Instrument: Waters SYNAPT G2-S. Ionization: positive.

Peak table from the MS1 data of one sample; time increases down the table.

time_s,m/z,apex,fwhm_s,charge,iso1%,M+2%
1065,357.2098,7.6e2,49,-,-,-
1070,371.0633,2.2e3,222,-,-,-
1070,792.6666,7.8e2,46,-,-,-
1073,780.1457,9.7e2,69,-,-,-
1082,308.1848,3.1e3,245,1,30,-
1082,125.1074,1.2e3,197,-,-,-
1082,227.2004,1.0e3,118,-,-,-
1087,310.2048,1.5e3,25,-,-,-
1087,848.7679,1.2e3,86,-,-,-
1087,181.1334,9.1e2,241,-,-,-
1087,224.0588,8.4e2,177,-,-,-
1087,228.1024,8.0e2,147,-,-,-
1087,836.7753,7.7e2,32,-,-,-
1090,664.4526,1.8e3,263,-,-,-
1090,710.2028,1.7e3,245,-,-,-
1090,468.3868,9.4e2,250,-,-,-
1090,182.1733,8.5e2,278,-,-,-
1090,796.7199,8.1e2,41,-,-,-
1090,292.1899,7.7e2,250,-,-,-
1090,668.6203,7.6e2,29,-,-,-
1094,693.1764,1.3e3,127,-,-,-
1094,343.2946,1.0e3,258,-,-,-
1094,838.7545,9.4e2,103,-,-,-
1094,540.4434,7.7e2,185,-,-,-
1098,133.0860,1.9e3,278,-,-,-
1098,195.1853,1.8e3,176,-,-,-
1098,297.2170,1.1e3,57,-,-,-
1098,600.4662,9.5e2,111,-,-,-
1102,849.7695,1.0e3,83,-,-,-
1102,476.3028,9.8e2,151,-,-,-
1102,836.7596,9.7e2,29,-,-,-
1107,689.1954,3.0e3,226,-,-,-
1107,380.2931,9.8e2,172,-,-,-
1107,170.1174,8.7e2,37,-,-,-
1107,309.1858,8.2e2,57,-,-,-
1110,371.2262,1.4e3,238,-,-,-
1110,239.1485,1.2e3,91,-,-,-
1110,234.1850,1.1e3,189,-,-,-
1110,821.7284,8.5e2,29,-,-,-
1115,804.2487,1.0e3,62,-,-,-
1115,325.2114,7.6e2,147,-,-,-
1119,210.1847,1.7e3,111,-,-,-
1119,487.5029,1.2e3,311,-,-,-
1119,838.2233,1.1e3,86,-,-,-
1119,693.1800,8.5e2,42,-,-,-
1119,836.7725,8.0e2,20,-,-,-
1122,182.1904,1.9e3,196,-,-,-
1122,822.7547,1.1e3,32,-,-,-
1122,313.3199,7.6e2,148,-,-,-
1127,368.4237,1.9e3,155,-,-,-
1127,837.2442,1.5e3,17,-,-,-
1127,706.1278,1.2e3,83,-,-,-
1127,309.1889,8.0e2,57,-,-,-
1127,281.1852,7.5e2,29,-,-,-
1131,752.2315,2.2e3,241,-,-,-
1131,309.2184,1.2e3,29,-,-,-
1131,823.7443,1.0e3,61,1,64,-
1131,210.1571,1.0e3,151,-,-,-
1131,520.3302,8.3e2,208,-,-,-
1136,363.3092,1.1e3,172,-,-,-
1139,214.2526,1.9e3,278,-,-,-
1139,838.7814,8.0e2,61,-,-,-
1144,415.2523,9.2e2,192,-,-,-
1144,788.6042,8.4e2,160,-,-,-
1144,706.1204,8.3e2,25,-,-,-
1147,786.5935,9.9e2,122,-,-,-
1147,711.2086,9.0e2,164,-,-,-
1147,174.0901,8.2e2,315,-,-,-
1151,615.1747,8.7e2,118,-,-,-
1151,407.3343,7.5e2,438,-,-,-
1156,824.7562,1.1e3,106,-,-,-
1156,696.4322,8.7e2,17,-,-,-
1159,751.2276,4.2e3,229,-,-,-
1164,764.2066,9.2e2,62,-,-,-
1168,628.4933,7.6e2,62,-,-,-
1173,794.7124,7.8e2,77,1,69,-
1184,707.1259,1.7e3,135,-,-,-
1188,836.7667,7.6e2,109,-,-,-
1193,512.4115,8.6e2,208,-,-,-
1196,326.9656,1.2e3,50,-,-,-
1196,824.7697,7.5e2,65,-,-,-
1201,238.1802,8.4e2,53,-,-,-
1208,327.3801,7.7e2,320,-,-,-
1216,309.2174,1.0e3,32,-,-,-
1225,614.1778,1.6e3,122,-,-,-
1225,837.2234,8.0e2,28,-,-,-
1225,753.2335,7.5e2,200,-,-,-
1230,664.4442,8.6e2,20,-,-,-
1233,577.3666,8.4e2,200,-,-,-
1237,727.2234,2.8e3,196,1,50,-
1245,117.1137,7.9e2,70,-,-,-
1250,803.2405,4.9e3,245,1,28,9
1250,153.0903,2.5e3,81,-,-,-
1250,155.0871,1.3e3,50,-,-,-
1270,782.1519,1.2e3,29,-,-,-
1270,689.1898,1.2e3,50,-,-,-
1273,280.0954,7.7e2,82,-,-,-
1278,283.0475,7.9e2,54,-,-,-
1282,327.2025,1.3e3,49,-,-,-
1287,824.7700,7.6e2,97,-,-,-
1290,631.1099,8.0e2,143,1,54,-
1298,804.2509,9.3e2,25,-,-,-
1315,693.1793,8.8e2,29,1,55,-
1327,289.1402,1.1e3,81,-,-,-
1331,349.1823,8.5e2,168,-,-,-
1331,489.3154,8.0e2,62,-,-,-
1347,158.0126,8.5e2,138,-,-,-
1356,125.0259,1.0e3,69,-,-,-
1364,810.7452,7.8e2,77,-,-,-
1367,709.1260,8.5e2,220,-,-,-
1372,246.1253,7.5e2,156,-,-,-
1388,614.1781,1.1e3,65,-,-,-
1396,306.3076,1.1e3,32,-,-,-
1401,631.1070,8.7e2,119,-,-,-
1404,693.1755,8.2e2,74,-,-,-
1408,256.9641,8.2e2,131,-,-,-
1413,689.1860,8.8e2,22,-,-,-
1425,783.1528,9.3e2,81,-,-,-
1433,782.1378,1.7e3,29,-,-,-
1445,663.4524,2.4e3,29,-,-,-
